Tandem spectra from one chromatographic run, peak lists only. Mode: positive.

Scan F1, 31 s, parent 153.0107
78.994 27
79.021 10
90.978 4
97.007 100
101.013 20
104.996 13
108.990 14
109.011 14
118.017 11
120.991 4
122.949 4
122.967 7
123.009 22
127.000 7
139.003 7
140.979 13
141.016 37
141.988 10

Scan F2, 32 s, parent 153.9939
72.933 6
78.996 27
87.907 13
90.947 10
97.008 100
101.113 7
106.926 6
108.989 11
115.018 8
123.007 21
124.998 12
134.971 7
135.934 24
138.940 9
140.000 12
140.985 6
141.017 7
143.983 5

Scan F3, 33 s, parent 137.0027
74.012 4
77.986 15
85.986 3
86.004 14
86.993 44
87.929 4
87.996 6
94.953 6
95.009 100
95.999 44
97.002 7
98.999 4
102.953 5
104.014 40
116.006 8
118.938 3
118.992 3
125.014 3

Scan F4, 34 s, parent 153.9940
78.995 19
79.019 26
90.948 13
97.008 100
100.007 7
103.968 6
108.913 4
108.993 5
109.017 6
119.013 6
123.013 5
133.011 5
140.006 6
140.948 5
140.980 22
141.015 11
141.982 10
149.935 4

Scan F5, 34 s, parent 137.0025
77.986 21
86.002 21
86.094 4
86.970 4
86.993 76
87.017 4
87.927 4
95.009 100
95.998 51
97.000 12
102.953 4
104.014 55
104.057 4
105.006 4
108.009 5
116.008 6
119.908 3
125.009 5

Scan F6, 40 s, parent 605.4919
137.923 10
150.950 6
152.949 46
155.935 24
170.959 100
171.966 6
172.950 11
188.966 11
247.933 12
449.013 5
527.485 9
536.478 14
545.488 69
545.987 22
546.482 10
566.490 9
575.489 19
576.490 5

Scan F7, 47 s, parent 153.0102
78.996 93
79.018 26
88.992 24
90.948 12
97.008 100
101.013 26
106.975 15
108.959 11
109.012 25
110.019 27
118.017 27
120.990 10
123.010 41
123.976 9
140.978 46
141.017 35
141.990 27
142.978 16

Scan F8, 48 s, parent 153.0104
78.995 28
79.019 37
88.992 22
90.980 11
97.007 100
104.995 36
105.966 11
108.993 34
109.012 21
110.019 21
118.015 41
123.007 10
132.013 14
138.998 12
140.980 33
141.018 30
142.994 12
150.960 12

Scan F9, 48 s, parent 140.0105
77.015 12
77.964 13
78.960 29
78.996 11
80.980 17
80.995 14
88.992 10
92.991 12
97.005 100
99.002 81
101.993 16
104.960 10
105.965 11
107.000 17
110.005 15
123.972 16
124.966 32
125.974 24

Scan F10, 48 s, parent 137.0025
76.991 12
77.987 28
80.057 4
86.003 25
86.993 96
88.001 4
90.103 5
94.899 5
95.009 70
95.999 90
96.999 8
104.015 100
105.015 4
107.987 4
116.008 23
116.981 3
120.965 10
125.013 5

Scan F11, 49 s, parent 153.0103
78.998 22
79.020 9
88.988 9
90.948 11
97.007 100
101.015 21
104.994 10
106.977 10
109.012 15
110.019 30
118.017 18
122.972 13
123.008 43
132.018 9
139.002 13
140.979 26
141.017 33
141.989 34

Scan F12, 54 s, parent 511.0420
121.027 6
168.962 11
222.965 17
226.985 32
229.968 16
234.971 7
244.993 100
245.996 17
262.999 8
270.977 19
273.956 7
288.981 75
289.993 11
294.992 45
355.018 8
433.023 94
434.031 17
451.037 33

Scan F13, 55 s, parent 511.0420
120.939 9
150.953 6
152.968 8
168.962 11
184.992 7
199.957 5
226.981 16
244.993 100
245.992 8
270.969 10
288.982 71
289.982 11
294.996 30
355.029 10
433.027 97
434.034 7
451.038 28
452.049 7

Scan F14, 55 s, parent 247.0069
90.903 11
99.007 4
125.003 20
126.926 3
140.997 23
142.977 3
143.011 42
143.984 30
153.895 16
159.008 100
168.919 28
168.993 24
171.904 24
172.908 4
186.930 38
187.003 52
189.915 5
191.911 3

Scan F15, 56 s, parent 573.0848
128.985 15
161.012 18
179.022 12
194.999 19
213.009 26
219.018 31
231.018 100
237.028 55
273.010 29
291.021 46
339.038 21
357.049 56
375.058 19
417.053 21
435.065 51
453.075 69
495.067 49
513.077 22

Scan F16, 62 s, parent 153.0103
78.996 39
90.978 8
91.984 5
92.014 7
97.007 100
101.012 15
104.994 19
108.989 7
109.011 33
110.018 8
118.019 12
118.986 7
123.010 20
123.977 5
132.014 11
140.951 5
140.981 25
141.017 34

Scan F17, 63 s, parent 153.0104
78.966 6
78.994 37
92.009 6
97.007 100
101.012 11
104.995 24
106.972 11
107.985 5
109.011 11
110.019 8
111.002 7
120.951 7
122.971 9
123.006 18
139.000 10
140.980 34
141.014 25
141.990 16

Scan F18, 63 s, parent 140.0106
78.995 63
80.002 19
88.960 12
88.991 33
90.988 11
97.007 97
99.003 100
100.114 12
108.988 14
110.009 11
110.998 4
117.018 16
118.979 9
120.955 14
122.964 19
122.987 8
126.004 14
126.979 8

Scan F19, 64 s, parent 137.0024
77.988 57
78.992 6
82.011 5
86.001 18
86.992 56
87.928 7
87.995 5
88.942 6
95.008 100
95.999 88
99.006 7
102.954 10
104.015 39
109.987 5
116.003 12
116.999 18
125.013 17
129.010 7

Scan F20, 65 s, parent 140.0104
78.996 31
79.981 8
80.023 14
80.990 9
90.989 21
96.968 19
97.007 60
99.003 100
101.003 11
107.949 12
108.986 10
110.986 13
122.954 12
122.973 23
124.965 66
127.952 12
127.979 14
131.998 12

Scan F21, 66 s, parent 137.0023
73.961 10
76.998 17
77.987 26
86.003 30
86.993 54
87.993 10
91.124 7
95.010 100
95.999 93
97.008 17
99.004 3
102.950 4
102.991 5
104.015 19
107.002 9
116.006 11
117.998 5
120.963 7

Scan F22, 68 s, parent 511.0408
150.946 7
168.962 14
170.966 7
218.973 7
226.982 30
227.989 8
229.970 14
234.991 10
244.993 78
270.974 10
288.983 100
289.989 16
294.997 37
295.988 9
433.025 85
434.032 19
434.989 7
451.039 51

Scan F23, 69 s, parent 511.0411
168.960 10
192.965 7
218.977 7
222.974 8
226.981 31
229.966 12
234.983 12
244.993 73
245.997 10
270.974 22
273.956 7
288.984 100
289.983 6
294.995 31
433.026 87
434.044 16
451.039 37
452.037 8

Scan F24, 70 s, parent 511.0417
120.941 8
150.952 8
166.978 9
168.962 19
214.970 8
222.974 8
226.984 23
227.983 9
244.994 100
270.972 13
273.962 8
288.984 99
289.984 12
294.995 23
433.027 97
434.036 19
451.038 34
452.031 13

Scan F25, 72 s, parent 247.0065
90.903 6
99.003 6
108.912 5
121.042 5
125.000 22
140.997 14
143.012 52
143.983 34
153.896 26
159.007 92
168.917 23
168.992 13
169.997 5
171.906 34
186.928 50
187.003 100
189.916 8
204.940 7

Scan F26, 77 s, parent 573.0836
116.986 12
143.006 17
176.986 13
189.009 13
207.001 13
213.008 35
219.018 19
231.018 100
237.027 66
273.012 27
291.022 34
339.037 25
357.051 89
417.050 43
435.068 44
453.074 84
495.067 53
513.078 25

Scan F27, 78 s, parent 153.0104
78.995 18
79.019 14
81.001 9
97.008 100
100.999 9
101.015 33
104.995 33
106.974 18
108.989 15
109.012 13
110.019 29
123.009 21
132.014 8
135.925 11
139.000 13
140.981 51
141.013 38
150.955 12

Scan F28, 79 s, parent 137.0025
76.993 9
77.980 7
86.003 16
86.992 70
87.096 6
87.982 7
90.001 7
91.877 8
94.988 5
95.009 95
95.998 100
97.005 16
100.000 5
104.013 41
116.010 11
118.996 9
125.013 7
134.979 6

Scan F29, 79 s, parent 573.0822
116.986 20
146.997 20
194.998 25
213.007 44
219.018 37
231.020 94
237.029 57
255.040 32
273.010 32
291.020 76
297.031 27
339.045 37
357.051 87
417.052 51
435.060 27
453.073 100
495.070 81
513.078 26

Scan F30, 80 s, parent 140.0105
78.996 73
97.006 100
99.004 100
108.995 14
109.976 5
110.010 12
111.017 8
117.017 18
118.992 15
119.014 14
120.990 10
122.018 6
122.984 17
124.967 70
125.002 25
127.936 10
134.960 9
137.948 10

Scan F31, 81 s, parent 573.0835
98.975 17
176.988 15
194.997 16
213.009 40
219.018 26
231.019 100
237.028 34
249.027 11
273.010 29
291.023 51
339.038 12
357.050 73
358.056 11
417.054 20
435.066 41
453.073 69
495.069 48
513.082 23

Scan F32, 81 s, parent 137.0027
76.994 8
77.986 37
79.017 6
86.001 24
86.992 70
87.995 18
89.924 4
95.009 97
96.000 100
97.000 14
101.989 4
103.994 5
104.012 31
105.008 17
109.985 6
116.007 9
118.948 8
125.000 4

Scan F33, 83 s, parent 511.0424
150.953 19
166.980 5
168.960 14
184.989 6
204.964 8
226.986 22
229.972 6
244.992 78
245.995 7
270.972 25
271.976 8
288.983 99
289.983 9
294.992 42
355.006 5
433.026 100
434.032 8
451.037 44

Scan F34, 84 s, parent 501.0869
121.029 2
140.996 3
159.008 18
201.013 2
217.027 3
219.023 4
235.038 19
261.017 16
264.004 12
279.028 100
280.030 5
285.038 3
423.074 3
441.081 32
442.083 6
501.082 2

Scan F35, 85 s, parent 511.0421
150.953 18
168.962 20
192.963 14
204.965 6
226.982 18
229.971 7
234.986 8
244.993 75
245.997 14
246.988 7
270.972 29
273.963 6
288.985 100
294.993 23
433.024 90
434.029 9
451.036 32
452.037 7

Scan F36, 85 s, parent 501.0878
121.027 3
140.996 3
159.008 25
209.022 2
217.027 6
219.023 4
235.036 19
236.047 3
261.019 21
262.011 2
264.006 13
279.029 100
280.029 8
285.042 3
441.082 24
442.085 5

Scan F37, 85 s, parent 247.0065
80.991 3
90.905 8
92.900 5
125.003 14
125.973 8
140.996 10
143.013 24
143.982 19
153.894 14
154.975 4
159.008 100
168.919 19
168.995 21
171.906 38
171.981 7
186.930 39
187.003 62
189.918 8

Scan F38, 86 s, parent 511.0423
121.028 9
150.952 20
192.964 9
199.975 8
217.976 10
226.986 19
234.999 12
244.995 100
270.974 12
276.980 10
288.982 77
289.988 11
290.983 9
294.995 24
295.991 8
433.026 93
434.022 13
451.042 34

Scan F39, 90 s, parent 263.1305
107.048 9
114.975 8
115.055 10
141.069 9
146.075 13
158.952 14
161.098 13
173.057 21
174.069 18
176.974 11
189.086 8
190.068 13
191.070 28
193.121 8
206.094 100
221.117 33
233.080 20
263.127 21

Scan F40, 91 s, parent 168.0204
88.008 11
88.983 9
92.990 13
93.992 7
96.026 8
100.001 65
101.005 31
101.999 71
103.000 22
108.017 100
109.007 49
110.007 15
111.001 6
119.004 6
120.983 23
121.986 11
138.020 31
158.943 6

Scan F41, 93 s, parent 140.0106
76.950 9
78.994 33
80.992 14
97.009 100
99.004 85
101.992 15
108.992 10
110.010 11
117.014 15
118.994 24
119.020 34
123.980 21
124.967 8
125.001 17
127.001 10

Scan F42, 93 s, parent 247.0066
90.902 19
97.007 6
125.005 15
140.995 29
143.013 52
143.985 32
153.893 18
153.941 6
153.967 6
159.007 100
166.996 7
168.918 29
168.993 42
171.906 31
185.008 9
186.928 49
187.002 65
189.915 22

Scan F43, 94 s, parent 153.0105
78.997 15
79.019 18
90.981 12
93.032 7
97.008 100
101.014 23
104.957 12
104.996 20
106.969 9
106.992 9
108.991 10
110.021 26
122.971 9
123.007 7
123.979 9
140.980 29
141.016 32
141.986 11

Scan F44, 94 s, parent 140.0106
76.952 6
78.996 16
79.020 12
88.992 23
93.983 7
95.964 5
96.974 14
97.008 100
99.002 42
106.954 8
110.012 32
117.016 9
119.015 8
123.987 7
124.965 29
125.974 6
126.980 11
129.967 8

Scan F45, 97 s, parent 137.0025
71.929 5
77.988 16
78.033 6
78.996 8
86.002 48
86.900 5
86.972 12
86.991 69
87.122 5
88.995 5
95.010 100
96.001 71
97.004 24
99.009 5
104.014 49
107.001 5
116.008 5
116.993 6

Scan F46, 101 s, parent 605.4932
123.993 7
137.922 12
152.947 34
155.932 19
168.956 7
170.959 100
172.946 9
173.947 7
188.970 12
250.918 8
321.927 12
536.480 11
537.484 7
545.491 83
545.979 26
546.487 10
565.978 8
575.482 12

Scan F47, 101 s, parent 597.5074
95.012 12
168.984 11
170.960 7
218.991 6
259.926 10
289.046 8
369.189 6
386.478 6
507.504 15
519.493 42
520.504 7
526.137 6
528.496 100
528.998 12
529.508 11
537.510 13
545.487 9
565.958 11

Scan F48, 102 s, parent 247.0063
90.900 15
108.914 17
125.002 27
140.996 26
142.992 7
143.013 32
143.984 30
153.893 27
157.012 8
158.981 6
159.008 100
168.919 30
168.992 44
171.906 41
186.929 87
187.003 86
189.915 19
192.962 6

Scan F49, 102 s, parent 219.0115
78.994 8
97.010 3
99.005 12
122.984 3
125.975 11
134.956 4
136.934 5
140.996 12
141.987 4
143.929 7
143.984 39
145.981 8
158.955 11
159.008 100
160.997 3
168.949 3
200.998 5
219.013 10

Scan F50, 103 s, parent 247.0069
90.903 21
108.915 11
109.980 6
125.002 25
125.975 10
126.927 8
140.995 15
143.012 35
143.984 26
153.892 29
159.008 100
168.918 31
168.991 35
171.905 33
186.928 59
187.002 72
189.915 7
204.941 7

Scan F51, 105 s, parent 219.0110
87.903 3
119.948 2
120.984 2
125.971 5
138.949 2
141.000 15
142.977 2
143.931 5
143.985 32
144.971 5
145.979 2
153.925 2
158.954 9
159.008 100
163.992 4
177.010 4
201.000 6
219.011 7

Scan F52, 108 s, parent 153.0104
76.962 7
78.995 26
93.091 4
96.983 9
97.007 100
101.014 23
104.956 6
104.995 23
109.011 11
110.019 25
118.018 20
122.967 13
123.009 28
125.007 8
140.979 36
141.012 25
141.988 6
150.962 5

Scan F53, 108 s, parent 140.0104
78.997 45
80.993 13
88.992 17
97.007 100
99.002 67
101.993 22
102.992 11
108.968 11
110.009 33
111.001 11
118.016 10
118.986 8
122.017 7
122.978 15
124.963 36
126.942 9
131.996 15
140.013 7

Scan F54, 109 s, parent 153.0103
78.996 31
79.018 15
80.981 7
92.006 6
97.007 100
101.014 30
104.996 15
106.974 8
109.013 23
110.018 11
114.004 7
118.016 28
123.007 21
127.000 8
139.006 14
140.980 27
141.017 29
141.986 24

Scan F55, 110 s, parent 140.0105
78.977 6
78.996 28
80.989 6
88.997 10
90.977 9
94.857 7
97.007 100
99.003 71
101.992 5
102.042 7
102.997 6
106.953 6
110.010 9
112.000 11
117.013 7
118.995 8
124.966 70
125.005 7

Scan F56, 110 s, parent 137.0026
74.007 5
76.997 9
77.985 24
78.013 5
86.002 23
86.992 74
95.009 95
95.978 15
96.000 100
96.908 7
97.004 14
99.009 11
100.910 4
100.981 4
102.950 5
104.014 32
107.000 5
116.007 9

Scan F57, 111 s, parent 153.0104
78.996 25
79.023 6
88.993 8
90.980 5
97.008 100
101.015 11
104.993 6
106.974 5
108.992 9
110.019 6
118.018 4
122.967 6
123.009 12
135.958 3
139.000 9
140.978 24
141.017 19
141.986 14

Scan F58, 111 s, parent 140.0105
76.963 5
78.997 25
79.021 6
80.023 6
80.996 7
90.988 14
92.996 6
97.008 100
98.851 10
98.957 6
99.004 24
110.009 16
115.022 8
117.013 7
123.982 6
124.967 28
125.974 20
131.996 6

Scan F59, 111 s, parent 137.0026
74.974 4
76.999 4
77.986 27
78.014 3
80.010 3
86.003 40
86.992 60
87.930 5
87.990 3
88.986 3
95.009 68
95.999 100
97.005 9
98.004 3
99.000 9
100.022 3
104.016 35
116.007 11

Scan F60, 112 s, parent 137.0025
77.986 23
86.002 27
86.992 88
88.000 10
88.989 2
89.991 3
95.009 100
95.999 58
97.004 8
99.005 6
104.015 42
105.005 2
107.990 4
108.010 5
109.986 2
116.006 16
116.995 4
125.013 11

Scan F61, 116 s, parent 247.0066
78.994 7
90.902 8
99.009 5
109.982 4
118.911 4
125.002 29
125.973 7
140.996 10
143.013 48
143.984 21
153.894 22
159.007 100
168.917 15
168.994 34
171.906 30
186.928 39
187.003 52
189.915 14

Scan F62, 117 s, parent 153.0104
78.995 19
79.022 15
92.029 6
92.998 5
97.007 100
100.993 6
101.008 9
104.993 6
108.959 7
109.016 6
110.020 16
118.015 17
123.009 19
126.997 8
140.978 15
141.017 14
141.986 6
142.996 6

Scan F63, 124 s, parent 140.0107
78.996 14
80.991 18
88.993 17
96.972 5
97.008 100
99.003 18
101.994 12
104.962 7
108.967 4
117.004 5
119.008 5
120.979 5
124.967 11
125.970 11
126.976 5
127.990 4
131.995 5
134.973 5

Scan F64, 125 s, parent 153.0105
78.996 25
79.020 15
90.950 31
93.983 20
97.008 100
100.942 14
101.015 28
104.995 63
109.009 36
110.020 21
118.017 25
122.969 13
123.009 60
132.015 24
139.003 27
140.980 30
141.017 48
142.995 12

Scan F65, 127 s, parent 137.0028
74.009 3
76.997 3
77.986 36
78.992 5
86.002 27
86.992 100
87.988 3
94.046 4
94.986 4
95.008 99
95.999 84
96.088 3
96.991 9
102.953 5
104.014 72
116.006 20
120.039 4
125.013 5

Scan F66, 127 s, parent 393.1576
93.033 3
95.051 5
121.043 6
125.059 15
137.060 5
144.063 3
149.024 4
149.059 3
151.041 100
152.041 6
162.036 4
163.992 3
179.073 13
197.082 24
284.065 4
315.162 5
333.067 6
365.049 4

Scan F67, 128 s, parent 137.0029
76.994 7
77.987 20
78.979 4
86.003 27
86.956 3
86.993 52
87.993 8
95.009 100
95.086 2
95.131 2
95.999 60
97.004 9
104.015 34
105.005 6
108.012 6
116.005 8
120.964 4
125.011 3

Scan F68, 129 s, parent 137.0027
76.997 8
77.987 36
80.010 9
86.002 29
86.992 83
87.994 8
94.982 5
95.009 91
95.998 100
96.999 16
100.001 4
102.951 6
104.013 37
107.005 6
108.007 5
113.021 4
116.006 25
125.012 15

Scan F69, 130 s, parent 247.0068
90.903 16
97.007 6
108.913 13
125.001 24
125.973 10
127.989 8
140.997 16
143.011 67
143.985 42
153.895 26
159.007 100
168.918 20
168.992 25
171.905 24
173.903 6
186.929 77
187.002 90
189.912 23

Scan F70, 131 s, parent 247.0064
90.904 16
99.003 7
109.978 5
125.002 34
127.991 5
140.999 24
143.012 61
143.984 34
144.937 5
153.893 24
159.008 100
168.918 31
168.992 24
171.904 40
171.977 6
186.929 65
187.002 65
189.914 14

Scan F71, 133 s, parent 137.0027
71.004 5
76.997 11
77.986 12
85.067 4
86.003 13
86.043 4
86.991 88
95.009 100
95.998 88
97.007 7
98.981 4
104.014 94
105.006 7
107.003 11
109.001 6
109.988 9
116.006 4
125.011 5

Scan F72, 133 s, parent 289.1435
74.926 5
100.938 6
141.992 8
152.934 4
152.989 12
158.988 5
166.982 4
168.968 9
170.957 12
188.111 6
195.050 5
210.970 4
211.023 4
249.061 5
263.060 5
289.143 100

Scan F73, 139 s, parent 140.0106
78.996 13
80.990 29
89.986 13
92.977 8
97.008 100
98.980 18
99.003 71
101.057 15
104.973 13
104.992 12
110.008 42
110.984 12
117.015 22
122.972 13
123.980 12
124.964 28
127.987 8
128.965 11

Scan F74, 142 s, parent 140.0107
76.966 6
78.996 33
80.989 22
88.991 10
90.988 28
94.972 6
97.008 100
99.003 86
100.994 6
101.983 12
110.008 8
117.012 9
122.971 13
122.990 6
123.977 7
124.967 30
125.971 16
135.874 6

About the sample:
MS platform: Maxis II HD Bruker q-TOF
Run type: standard
Material: pooled natural product standards
Study: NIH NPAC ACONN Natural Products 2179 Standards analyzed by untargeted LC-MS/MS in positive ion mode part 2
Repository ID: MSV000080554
